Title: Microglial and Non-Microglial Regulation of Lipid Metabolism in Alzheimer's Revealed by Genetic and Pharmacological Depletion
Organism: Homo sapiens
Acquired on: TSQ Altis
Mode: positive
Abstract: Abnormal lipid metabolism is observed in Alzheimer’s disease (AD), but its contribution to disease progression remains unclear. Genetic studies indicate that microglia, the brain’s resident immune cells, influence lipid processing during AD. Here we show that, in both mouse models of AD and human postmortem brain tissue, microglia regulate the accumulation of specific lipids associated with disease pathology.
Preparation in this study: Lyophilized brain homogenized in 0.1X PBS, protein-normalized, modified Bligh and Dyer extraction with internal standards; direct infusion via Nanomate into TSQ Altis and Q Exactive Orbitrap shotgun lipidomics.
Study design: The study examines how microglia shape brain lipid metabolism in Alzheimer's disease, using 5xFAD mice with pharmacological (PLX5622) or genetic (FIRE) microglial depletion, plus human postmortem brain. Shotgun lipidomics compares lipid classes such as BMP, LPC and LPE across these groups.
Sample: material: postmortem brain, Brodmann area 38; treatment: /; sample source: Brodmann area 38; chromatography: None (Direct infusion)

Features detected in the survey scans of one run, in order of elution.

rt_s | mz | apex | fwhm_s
338 | 779.0 | 3.7e5 | 18
338 | 749.6 | 2.6e5 | 11
338 | 650.5 | 2.5e5 | 6
338 | 688.0 | 2.2e5 | 24
339 | 665.0 | 2.7e5 | 13
339 | 880.3 | 2.5e5 | 10
339 | 862.4 | 2.5e5 | 25
339 | 855.1 | 2.4e5 | 32
339 | 671.7 | 2.3e5 | 11
339 | 914.6 | 2.2e5 | 3
339 | 851.9 | 2.1e5 | 6
339 | 687.3 | 2.1e5 | 14
340 | 773.4 | 3.3e5 | 8
340 | 715.9 | 2.4e5 | 23
340 | 607.8 | 2.4e5 | 18
340 | 630.1 | 2.3e5 | 14
340 | 931.9 | 2.3e5 | 52
340 | 627.6 | 2.2e5 | 34
341 | 852.4 | 2.9e5 | 18
341 | 915.6 | 2.6e5 | 28
341 | 664.4 | 2.5e5 | 6
341 | 965.7 | 2.1e5 | 60
341 | 655.1 | 2.1e5 | 4
341 | 899.6 | 3.8e5 | 30
341 | 897.7 | 3.6e5 | 6
341 | 708.6 | 3.4e5 | 61
341 | 891.6 | 2.4e5 | 31
341 | 714.6 | 2.4e5 | 36
341 | 894.8 | 2.3e5 | 6
341 | 727.5 | 2.3e5 | 300
341 | 902.7 | 2.3e5 | 30
341 | 729.7 | 2.3e5 | 14
341 | 838.2 | 2.1e5 | 7
342 | 723.7 | 6.2e5 | 10
342 | 703.1 | 3.7e5 | 27
342 | 822.0 | 3.1e5 | 9
342 | 701.4 | 2.9e5 | 289
342 | 702.0 | 2.6e5 | 13
342 | 607.2 | 2.2e5 | 23
342 | 715.1 | 2.2e5 | 10
342 | 616.6 | 2.1e5 | 21
342 | 890.6 | 2.1e5 | 6
343 | 850.7 | 3.2e5 | 6
343 | 967.8 | 2.8e5 | 10
343 | 635.1 | 2.6e5 | 13
343 | 824.3 | 2.5e5 | 6
343 | 642.5 | 2.4e5 | 14
343 | 655.7 | 2.3e5 | 32
343 | 641.6 | 2.3e5 | 19
343 | 716.6 | 2.3e5 | 50
343 | 648.7 | 2.2e5 | 14
343 | 971.6 | 2.2e5 | 16
343 | 663.1 | 2.2e5 | 22
343 | 899.2 | 2.1e5 | 13
343 | 896.2 | 2.0e5 | 18
344 | 660.2 | 2.5e5 | 12
345 | 824.7 | 3.2e5 | 39
345 | 744.1 | 2.4e5 | 7
345 | 674.2 | 4.3e5 | 34
345 | 670.3 | 2.8e5 | 6
345 | 975.1 | 2.3e5 | 28
346 | 751.6 | 3.3e5 | 338
346 | 726.9 | 3.0e5 | 12
346 | 662.2 | 2.1e5 | 13
347 | 675.6 | 3.1e5 | 30
347 | 630.7 | 2.9e5 | 23
347 | 633.2 | 2.4e5 | 9
347 | 625.9 | 2.4e5 | 9
347 | 689.0 | 2.2e5 | 13
348 | 832.2 | 3.2e5 | 5
348 | 678.0 | 2.5e5 | 42
348 | 621.9 | 2.4e5 | 7
349 | 753.4 | 4.7e5 | 6
349 | 730.1 | 3.2e5 | 15
349 | 733.7 | 2.5e5 | 21
349 | 633.6 | 2.5e5 | 34
349 | 827.5 | 2.4e5 | 35
349 | 720.4 | 2.2e5 | 5
349 | 916.5 | 2.1e5 | 14
349 | 929.1 | 2.0e5 | 19
349 | 637.0 | 2.7e5 | 10
349 | 876.6 | 2.6e5 | 22
349 | 720.8 | 2.5e5 | 32
349 | 838.9 | 2.5e5 | 4
349 | 698.4 | 2.4e5 | 41
349 | 620.5 | 2.3e5 | 28
349 | 884.5 | 2.1e5 | 13
349 | 616.1 | 2.1e5 | 13
350 | 725.0 | 3.9e5 | 8
350 | 710.2 | 3.4e5 | 7
350 | 722.1 | 2.6e5 | 6
350 | 878.6 | 2.6e5 | 23
350 | 638.3 | 2.5e5 | 6
350 | 868.6 | 2.5e5 | 54
350 | 864.3 | 2.1e5 | 5
351 | 914.0 | 3.2e5 | 18
351 | 645.6 | 3.1e5 | 26
351 | 689.3 | 2.8e5 | 8
351 | 877.6 | 2.7e5 | 26
351 | 671.3 | 2.5e5 | 10
